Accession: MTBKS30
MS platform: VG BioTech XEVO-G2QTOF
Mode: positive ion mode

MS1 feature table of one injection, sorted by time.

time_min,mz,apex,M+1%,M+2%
4.03,579.209,5.7e2,-,-
4.03,516.193,7.2e2,-,-
4.03,454.118,5.2e2,-,-
4.03,579.200,4.6e2,-,-
4.03,666.225,6.6e2,-,-
4.03,778.260,5.0e2,-,-
4.04,499.203,6.4e2,-,-
4.04,226.180,5.5e2,-,-
4.04,611.143,4.8e2,-,-
4.04,860.274,8.9e2,41,-
4.04,664.203,1.3e3,-,-
4.04,251.136,6.0e2,-,-
4.04,491.166,5.5e2,-,-
4.04,372.216,8.1e2,-,-
4.04,249.118,5.9e2,-,-
4.05,499.196,8.5e2,33,-
4.05,314.142,7.5e2,-,-
4.05,221.153,7.3e2,-,-
4.05,227.165,1.2e3,-,-
4.05,225.149,7.5e2,-,-
4.05,596.180,6.1e2,-,-
4.05,706.276,5.8e2,-,-
4.05,207.135,9.0e2,-,-
4.05,110.021,5.4e2,-,-
4.05,372.207,8.7e2,-,-
4.05,649.227,6.1e2,-,-
4.05,777.253,1.1e3,-,-
4.05,344.146,1.3e3,-,-
4.05,516.183,1.2e3,-,-
4.05,860.262,1.0e3,-,-
4.05,226.183,9.1e2,-,-
4.05,611.159,8.2e2,26,-
4.05,684.280,4.9e2,-,-
4.06,595.185,1.0e3,-,-
4.06,595.156,1.2e3,-,-
4.06,666.229,9.7e2,34,19
4.06,158.962,8.0e2,-,-
4.06,241.142,5.1e2,-,-
4.06,182.190,1.3e3,-,-
4.06,666.211,8.2e2,46,-
4.07,516.188,1.4e3,-,-
4.07,630.209,5.7e2,-,-
4.07,664.217,4.8e2,-,-
4.07,175.148,1.1e3,18,-
4.07,491.166,5.9e2,-,-
4.07,301.034,9.5e2,-,-
4.07,207.137,6.7e2,-,-
4.07,205.123,4.7e2,-,-
4.07,648.213,8.8e2,-,-
4.07,181.086,5.0e2,-,-
4.08,226.183,6.0e2,-,-
4.08,289.071,8.9e2,-,-
4.08,285.629,8.6e2,-,-
4.08,315.142,8.0e2,-,-
4.08,588.264,1.2e3,-,-
4.08,503.239,5.2e2,-,-
4.08,271.631,7.9e2,-,-
4.08,251.140,6.3e2,-,-
4.09,135.116,7.3e2,-,-
4.09,1009.464,5.6e2,-,-
4.09,951.386,7.1e2,-,-
4.09,225.150,5.9e2,-,-
4.09,926.300,5.1e2,-,-
4.09,589.265,4.8e2,-,-
4.09,478.204,7.8e2,-,-
4.09,1009.443,6.4e2,-,-
4.09,609.270,4.7e2,-,-
4.10,535.291,1.0e3,-,-
4.10,1008.458,1.0e3,-,-
4.10,452.130,8.8e2,-,-
4.10,981.318,7.3e2,-,-
4.10,899.200,4.8e2,-,-
4.10,452.112,9.9e2,-,-
4.10,983.355,4.7e2,54,-
4.10,1139.511,1.2e3,-,-
4.10,899.227,7.5e2,-,-
4.10,1138.548,1.6e3,-,-
4.10,163.149,7.3e2,-,-
4.10,478.199,7.3e2,-,-
4.10,573.215,4.7e2,-,-
4.10,207.142,6.7e2,-,-
4.11,353.200,9.4e2,-,-
4.11,1140.531,8.9e2,-,-
4.11,1008.435,8.4e2,-,-
4.11,173.132,1.4e3,13,-
4.11,193.158,1.4e3,14,-
4.11,447.089,4.8e2,-,-
4.11,121.101,4.6e2,-,-
4.11,625.178,1.2e3,43,-
4.11,925.317,6.7e2,-,-
4.11,572.231,5.1e2,-,-
4.11,373.222,1.4e3,-,-
4.11,149.132,1.3e3,17,-
4.11,925.288,1.1e3,-,-
4.12,608.247,4.6e2,-,-
4.12,534.273,1.0e3,-,-
4.12,898.192,9.5e2,48,-
4.12,135.117,6.5e2,-,-
4.12,372.222,7.5e2,-,-
4.12,625.192,6.7e2,-,-
4.12,173.139,5.1e2,-,-
4.12,982.385,1.3e3,-,-
4.12,304.046,5.6e2,-,-
4.12,983.363,7.2e2,-,-
4.12,573.228,6.2e2,-,-
4.13,924.309,1.3e3,-,-
4.13,466.110,7.1e2,-,-
4.13,625.180,1.1e3,-,-
4.13,227.162,5.9e2,-,-
4.13,135.081,6.4e2,-,-
4.13,251.141,5.3e2,-,-
4.13,447.096,6.6e2,-,-
4.13,667.211,5.4e2,-,-
4.13,195.135,4.8e2,-,-
4.14,448.101,5.4e2,-,-
4.14,898.186,7.9e2,-,-
4.14,289.067,5.2e2,-,-
4.15,478.199,7.8e2,-,-
4.15,251.138,6.4e2,-,-
4.15,951.369,8.6e2,-,-
4.15,667.227,1.1e3,-,-
4.15,664.218,6.4e2,-,-
4.15,951.386,8.0e2,25,-
4.15,503.241,6.8e2,-,-
4.15,664.205,1.2e3,-,-
4.15,351.109,5.6e2,-,-
4.15,982.371,5.0e2,-,-
4.16,353.197,5.8e2,-,-
4.16,465.090,7.0e2,-,-
4.16,452.109,6.2e2,-,-
4.16,193.158,5.0e2,-,-
4.19,576.267,1.3e3,-,-
4.19,225.147,7.2e2,-,-
4.19,508.211,1.2e3,-,-
4.19,648.222,1.0e3,-,-
4.19,225.150,5.7e2,-,-
4.19,668.221,5.3e2,-,-
4.19,1011.399,1.1e3,58,-
4.19,1011.380,6.8e2,95,-
4.19,869.355,5.9e2,-,-
4.19,693.256,5.5e2,-,-
4.20,869.339,5.2e2,-,-
4.20,954.298,7.7e2,-,-
4.20,835.273,5.1e2,-,-
4.20,207.064,7.1e2,-,-
4.20,668.233,6.8e2,34,-
4.20,177.054,8.8e2,-,-
4.21,648.210,1.1e3,-,-
4.21,955.309,5.3e2,-,-
4.21,221.153,5.2e2,-,-
4.21,346.155,6.0e2,-,-
4.21,576.257,5.0e2,-,-
4.21,581.213,8.7e2,-,-
4.22,648.217,9.6e2,-,-
4.22,834.250,7.5e2,-,-
4.22,158.961,9.3e2,-,-
4.22,210.157,6.6e2,-,-
4.22,473.205,5.9e2,-,-
4.22,707.210,4.8e2,-,-
4.22,835.274,8.1e2,-,-
4.22,666.217,1.3e3,-,-
4.23,648.230,7.7e2,-,-
4.23,496.289,6.2e2,-,-
4.23,301.035,7.1e2,-,-
4.23,648.190,5.4e2,-,-
4.24,707.223,1.5e3,-,-
4.25,648.214,1.1e3,-,-
4.25,620.255,8.1e2,-,-
4.25,163.038,8.0e2,-,-
4.25,476.189,6.0e2,-,-
4.25,636.250,1.3e3,-,-
4.25,664.205,7.2e2,50,-
4.25,553.102,5.2e2,-,-
4.25,631.215,6.4e2,-,-
4.25,652.240,5.6e2,-,-
4.26,708.230,6.1e2,-,-
4.26,695.292,5.4e2,-,-
4.26,321.098,5.1e2,-,-
4.26,109.101,4.8e2,-,-
4.26,455.191,8.9e2,-,-
4.26,664.203,8.0e2,-,-
4.26,110.021,5.5e2,-,-
4.26,137.095,5.3e2,-,-
4.26,545.196,6.4e2,-,-
4.26,287.054,6.0e2,-,-
4.26,511.190,4.9e2,-,-
4.27,473.205,8.2e2,-,-
4.27,636.244,7.4e2,-,-
4.27,207.138,1.5e3,-,-
4.27,695.295,7.0e2,-,-
4.27,207.065,1.2e3,-,-
4.27,493.199,6.6e2,-,-
4.27,376.283,5.0e2,-,-
4.27,151.111,1.4e3,-,-
4.28,225.148,9.9e2,-,-
4.28,344.144,7.8e2,-,-
4.28,193.159,5.5e2,-,-
4.28,636.232,5.8e2,-,-
4.28,724.286,8.0e2,-,-
4.28,287.057,7.1e2,-,-
